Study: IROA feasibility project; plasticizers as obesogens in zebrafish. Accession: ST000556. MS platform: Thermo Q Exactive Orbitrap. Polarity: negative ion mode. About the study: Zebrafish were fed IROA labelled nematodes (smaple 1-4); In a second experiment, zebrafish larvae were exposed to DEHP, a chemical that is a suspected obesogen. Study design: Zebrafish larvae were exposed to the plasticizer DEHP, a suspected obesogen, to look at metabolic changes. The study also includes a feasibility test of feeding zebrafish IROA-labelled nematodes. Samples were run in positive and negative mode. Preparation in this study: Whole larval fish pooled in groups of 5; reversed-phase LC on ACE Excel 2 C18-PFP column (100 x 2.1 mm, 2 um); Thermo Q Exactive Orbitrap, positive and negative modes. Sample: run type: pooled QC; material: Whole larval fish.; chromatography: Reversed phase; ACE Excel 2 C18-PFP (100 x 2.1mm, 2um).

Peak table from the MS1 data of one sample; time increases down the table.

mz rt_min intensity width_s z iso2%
197.068 1.22 4.3e5 7 - -
119.035 1.22 2.9e5 2 - -
217.082 1.22 2.8e5 1 - -
154.062 1.22 1.9e5 1 - -
188.093 1.22 2.0e5 1 - -
155.046 1.23 8.9e4 1 - -
84.008 1.23 9.8e4 10 - -
368.120 1.23 9.7e4 1 - -
308.038 1.23 8.8e4 5 - -
232.939 1.23 7.8e4 2 - -
173.093 1.23 6.9e4 1 - -
148.025 1.23 7.4e4 7 - -
207.051 1.23 6.9e4 23 - -
118.015 1.24 8.7e4 28 - -
169.062 1.24 1.7e5 2 - -
306.962 1.24 1.6e5 4 - -
148.980 1.24 1.1e5 6 - -
262.972 1.24 1.7e5 10 - -
174.041 1.24 7.2e4 3 - -
165.022 1.24 6.6e4 2 - -
324.092 1.25 1.6e5 2 1 -
187.108 1.25 2.6e5 2 1 -
231.068 1.26 1.1e5 2 - -
75.008 1.26 6.8e4 32 - -
245.064 1.26 6.7e4 2 - -
254.982 1.26 5.6e5 3 1 5
218.982 1.26 3.3e5 6 - -
88.900 1.26 1.2e5 1 - -
130.014 1.27 8.9e4 11 - -
91.028 1.27 1.6e5 3 - -
146.028 1.28 5.0e5 4 - -
206.067 1.28 8.6e4 3 - -
176.936 1.28 1.1e5 50 - -
88.004 1.29 2.3e5 31 - -
89.047 1.29 6.8e4 3 - -
96.960 1.29 7.0e4 26 - -
129.030 1.29 6.9e4 2 - -
146.046 1.31 1.9e5 3 - -
312.942 1.31 1.8e5 32 - -
89.075 1.31 1.8e5 2 - -
89.111 1.31 7.9e4 2 - -
88.899 1.31 1.5e5 2 - -
88.935 1.31 6.4e4 3 - -
335.109 1.33 1.5e5 4 1 -
245.077 1.34 4.2e5 3 1 -
291.084 1.34 5.2e5 4 1 2
335.074 1.34 1.2e5 3 1 -
91.028 1.35 6.7e4 3 - -
281.054 1.35 1.9e5 4 - -
88.966 1.35 1.5e5 6 - -
204.980 1.36 6.7e4 31 - -
164.039 1.36 7.2e4 9 - -
146.946 1.37 7.4e4 29 - -
278.002 1.38 1.4e5 4 1 -
260.057 1.38 9.2e4 3 - -
216.030 1.38 4.1e5 4 1 6
260.021 1.38 8.8e4 4 - -
100.988 1.39 7.3e4 4 - -
89.019 1.39 6.4e4 1 - -
88.901 1.39 1.0e5 2 - -
89.076 1.39 7.3e4 2 - -
89.010 1.39 1.5e5 12 - -
132.995 1.39 9.8e4 7 - -
201.968 1.39 9.2e4 32 - -
244.066 1.40 3.0e5 3 1 -
334.062 1.40 6.8e4 4 - -
174.041 1.41 2.3e5 4 1 -
311.050 1.41 1.4e5 3 1 -
153.030 1.41 1.0e5 4 - -
333.056 1.41 5.5e5 3 - -
355.039 1.41 7.9e4 3 1 -
129.030 1.42 9.3e4 3 - -
227.103 1.43 8.6e4 5 - -
306.926 1.44 5.4e5 32 - -
88.899 1.45 1.2e5 1 - -
89.075 1.45 1.5e5 2 - -
88.901 1.46 8.7e4 1 - -
119.035 1.47 1.7e5 3 - -
89.076 1.47 7.5e4 2 - -
259.007 1.50 8.4e4 3 - -
128.980 1.50 7.4e4 32 - -
185.057 1.50 4.3e5 3 1 -
89.075 1.50 1.3e5 3 - -
88.966 1.53 1.4e5 6 - -
184.097 1.53 1.4e5 4 - -
346.056 1.55 1.5e5 4 - -
173.056 1.56 8.0e4 4 - -
88.901 1.56 7.9e4 2 - -
89.077 1.56 7.6e4 2 - -
89.074 1.58 1.5e5 1 - -
197.006 1.58 2.9e5 5 - -
101.024 1.59 1.4e5 6 - -
89.076 1.59 1.0e5 1 - -
167.046 1.59 1.0e5 3 1 -
240.997 1.59 1.3e5 5 - -
258.977 1.59 1.1e5 5 - -
85.029 1.59 9.3e4 5 - -
90.027 1.60 1.3e5 11 - -
123.056 1.60 1.8e5 3 1 -
219.992 1.60 1.7e5 2 1 -
